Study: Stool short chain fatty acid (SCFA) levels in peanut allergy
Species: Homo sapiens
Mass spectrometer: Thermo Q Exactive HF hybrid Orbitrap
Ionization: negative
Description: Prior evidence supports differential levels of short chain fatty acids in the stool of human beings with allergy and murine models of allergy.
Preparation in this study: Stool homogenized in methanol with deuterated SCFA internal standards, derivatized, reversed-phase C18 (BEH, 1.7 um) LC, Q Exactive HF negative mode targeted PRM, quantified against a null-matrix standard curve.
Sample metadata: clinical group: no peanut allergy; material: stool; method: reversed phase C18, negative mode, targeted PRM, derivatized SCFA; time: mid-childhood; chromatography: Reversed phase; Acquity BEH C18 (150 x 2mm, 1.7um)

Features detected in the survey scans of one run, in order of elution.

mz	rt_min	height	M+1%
449.0488	5.73	1.7e4	-
399.9578	5.73	1.5e4	-
452.0677	5.74	2.3e4	-
389.1225	5.74	2.3e4	-
231.0311	5.74	2.0e4	-
171.0658	5.74	2.0e4	-
410.9898	5.74	1.6e4	-
300.9771	5.74	1.6e4	-
343.9067	5.74	1.5e4	-
264.9348	5.74	1.4e4	-
345.0076	5.74	9.2e3	-
235.9908	5.74	2.2e4	-
234.0434	5.74	2.0e4	-
296.9681	5.74	2.0e4	-
282.9540	5.74	1.9e4	-
320.8914	5.74	1.3e4	-
425.0994	5.75	2.8e4	-
426.1027	5.75	2.6e4	-
328.9515	5.75	2.1e4	-
228.9088	5.75	2.0e4	-
236.0470	5.75	2.0e4	-
171.9464	5.75	1.3e4	-
155.8734	5.75	1.2e4	-
439.8895	5.75	2.2e4	-
261.0691	5.75	2.2e4	-
179.0649	5.75	1.9e4	-
281.1089	5.75	1.8e4	-
171.9313	5.75	1.4e4	-
285.0008	5.75	1.3e4	-
292.0346	5.76	2.8e4	-
235.0569	5.76	2.7e4	-
164.0347	5.76	1.5e4	-
371.9838	5.76	1.4e4	-
180.8127	5.76	1.3e4	-
150.0189	5.76	2.4e4	-
186.8875	5.76	1.3e4	-
232.9905	5.77	2.6e4	-
184.9182	5.77	2.3e4	-
293.9541	5.77	1.6e4	-
206.9885	5.77	1.5e4	-
300.9028	5.77	1.3e4	-
396.8921	5.77	1.1e4	-
153.9326	5.77	2.1e4	-
235.8623	5.77	2.0e4	-
164.8950	5.77	1.5e4	-
398.0828	5.77	1.2e4	-
294.9434	5.78	2.6e4	-
320.9195	5.78	2.4e4	-
200.1650	5.78	1.4e4	-
174.9970	5.78	1.3e4	-
330.8999	5.78	9.8e3	-
155.9308	5.78	8.9e3	-
166.9261	5.78	8.9e3	-
258.0356	5.79	1.9e4	-
418.1456	5.79	1.2e4	-
201.9322	5.79	1.2e4	-
231.0311	5.79	1.1e4	-
233.1167	5.79	1.1e4	-
488.8297	5.79	1.1e4	-
322.8874	5.79	9.9e3	-
160.8921	5.79	2.7e4	-
200.1662	5.79	1.6e4	-
209.9206	5.79	1.5e4	-
203.3275	5.79	1.5e4	-
237.8977	5.79	1.1e4	-
257.9194	5.79	1.1e4	-
166.9073	5.80	2.2e4	-
201.9060	5.80	1.4e4	-
272.8994	5.80	1.1e4	-
216.9372	5.80	1.1e4	-
184.8949	5.80	9.2e3	-
222.9111	5.80	8.6e3	-
311.8341	5.80	1.8e4	-
235.9910	5.80	1.7e4	-
206.8400	5.80	1.1e4	-
375.8786	5.80	1.1e4	-
161.8493	5.80	1.0e4	-
207.9843	5.80	9.2e3	-
209.0664	5.80	8.3e3	-
209.9292	5.80	7.7e3	-
283.9547	5.80	7.1e3	-
324.8593	5.80	1.4e4	-
236.7590	5.80	1.2e4	-
188.0349	5.80	1.0e4	-
321.9122	5.80	7.6e3	-
157.0864	5.80	7.0e3	-
325.9018	5.81	1.1e4	-
169.0496	5.81	6.8e3	-
447.1772	5.81	2.2e4	-
157.0500	5.81	1.2e4	-
188.9328	5.81	1.1e4	-
355.8627	5.81	1.1e4	-
291.8842	5.81	9.4e3	-
236.9123	5.81	9.2e3	-
305.9184	5.81	9.0e3	-
177.0400	5.81	8.1e3	-
191.1077	5.81	6.1e3	-
320.9043	5.81	5.6e3	-
165.0551	5.82	1.7e4	-
171.0658	5.82	1.5e4	-
342.8255	5.82	1.2e4	-
277.0947	5.82	8.7e3	-
437.1485	5.82	7.4e3	-
281.0260	5.82	6.4e3	-
211.0611	5.82	6.8e3	-
216.8693	5.82	6.4e3	-
323.9012	5.82	6.2e3	-
226.9978	5.82	5.9e3	-
174.9970	5.83	7.5e3	-
272.9214	5.83	5.5e3	-
318.8755	5.83	7.3e3	-
171.0195	5.83	6.6e3	-
228.9940	5.83	5.6e3	-
314.8746	5.84	7.9e3	-
166.9428	5.84	7.8e3	-
353.8576	5.84	6.6e3	-
195.9244	5.84	5.4e3	-
187.8733	5.84	2.6e4	-
325.8629	5.84	1.4e4	-
307.8755	5.84	1.2e4	-
182.8963	5.84	7.1e3	-
200.9330	5.84	5.7e3	-
236.8875	5.84	5.4e3	-
189.8704	5.85	1.9e4	-
235.9906	5.85	1.9e4	-
250.0473	5.85	7.6e3	-
304.9179	5.85	1.3e4	-
155.8650	5.85	1.2e4	-
196.8946	5.85	1.2e4	-
219.8626	5.86	2.3e4	-
218.9824	5.86	8.6e3	-
269.8456	5.86	8.2e3	-
216.8719	5.86	7.0e3	-
161.0450	5.86	6.3e3	-
199.9359	5.86	5.8e3	-
210.9835	5.86	6.6e3	-
263.8560	5.86	6.3e3	-
252.8840	5.86	5.5e3	-
424.8192	5.87	9.0e3	-
195.9068	5.87	6.0e3	-
186.9821	5.87	5.8e3	-
443.8663	5.87	1.0e4	-
154.9899	5.87	9.1e3	-
177.8650	5.87	7.7e3	-
213.8731	5.88	1.4e4	-
160.9822	5.88	5.9e3	-
351.0954	5.88	5.7e3	-
174.8283	5.88	5.5e3	-
164.8970	5.88	1.5e4	-
399.9207	5.88	1.2e4	-
219.8454	5.89	1.3e4	-
377.8448	5.89	5.5e3	-
235.8616	5.89	2.0e4	-
252.0993	5.89	1.3e4	-
379.8218	5.89	6.5e3	-
252.9967	5.89	5.8e3	-
323.9012	5.89	5.7e3	-
291.8752	5.89	5.4e3	-
197.0429	5.89	5.5e3	-
219.9312	5.90	6.4e3	-
359.8719	5.90	5.6e3	-
252.9968	5.91	7.0e3	-
211.8307	5.92	1.2e4	-
235.9909	5.92	1.8e4	-
363.8702	5.92	5.5e3	-
174.9973	5.92	7.2e3	-
253.8610	5.93	2.4e4	-
256.8901	5.93	7.8e3	-
173.9441	5.93	6.3e3	-
197.0566	5.93	6.3e3	-
273.9239	5.93	5.4e3	-
251.8639	5.93	2.2e4	-
172.8297	5.93	1.4e4	-
159.9385	5.93	9.9e3	-
196.9216	5.94	1.9e4	-
345.8649	5.94	6.7e3	-
256.8224	5.95	6.4e3	-
180.8617	5.95	5.9e3	-
203.8443	5.95	2.4e4	-
267.9093	5.95	1.2e4	-
387.0956	5.95	1.2e4	-
174.8284	5.95	6.3e3	-
227.9129	5.95	6.2e3	-
320.9044	5.95	6.0e3	-
442.8952	5.95	5.8e3	-
272.9252	5.95	5.4e3	-
174.0016	5.95	5.4e3	-
189.1321	5.96	2.8e4	-
259.8166	5.96	2.6e4	-
221.1045	5.96	1.1e4	-
250.0474	5.96	7.6e3	-
215.8867	5.96	1.2e4	-
208.8371	5.96	9.6e3	-
291.0742	5.96	8.0e3	-
337.8896	5.96	7.6e3	-
272.9810	5.96	6.4e3	-
337.0798	5.96	6.1e3	-
218.8538	5.96	6.0e3	-
253.8272	5.96	5.9e3	-
166.9262	5.97	7.9e3	-
